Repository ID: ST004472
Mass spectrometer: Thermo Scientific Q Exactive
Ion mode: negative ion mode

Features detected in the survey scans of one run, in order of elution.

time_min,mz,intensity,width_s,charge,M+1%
14.02,184.092,1.9e5,26,-,-
14.02,448.846,1.9e5,11,-,-
14.02,486.810,1.9e5,7,-,-
14.02,288.859,1.7e5,7,-,-
14.02,289.995,1.6e5,14,-,-
14.02,430.826,1.6e5,7,-,-
14.02,270.839,1.5e5,7,-,-
14.02,590.811,1.3e5,13,-,-
14.02,401.130,1.3e5,13,-,-
14.02,338.929,1.3e5,10,-,-
14.02,341.109,1.3e5,10,-,-
14.02,239.958,1.1e5,7,-,-
14.02,535.036,1.1e5,7,-,-
14.02,116.959,1.0e5,16,-,-
14.02,454.880,1.0e5,8,-,-
14.02,470.779,1.0e5,7,-,-
14.02,192.018,9.9e4,18,-,-
14.05,96.929,6.0e5,7,-,-
14.05,174.016,3.2e5,14,-,-
14.05,356.922,1.4e5,11,-,-
14.05,254.890,1.1e5,11,-,-
14.08,392.017,6.3e5,8,-,-
14.08,603.002,3.5e5,8,-,-
14.08,858.054,3.4e5,8,-,-
14.08,606.013,3.2e5,8,-,-
14.08,707.000,3.2e5,6,-,-
14.08,798.032,3.1e5,8,-,-
14.08,429.972,3.0e5,6,-,-
14.08,570.064,2.6e5,8,-,-
14.08,505.978,2.5e5,6,-,-
14.08,608.021,1.5e5,6,-,-
14.08,236.861,1.3e5,16,-,-
14.08,675.986,1.3e5,6,-,-
14.10,252.486,8.2e5,8,-,-
14.10,323.028,7.1e5,8,-,-
14.10,565.047,6.7e5,8,1,26
14.10,376.022,6.5e5,8,-,-
14.10,568.057,5.8e5,8,1,32
14.10,578.009,4.7e5,6,-,-
14.10,304.061,3.8e5,8,-,-
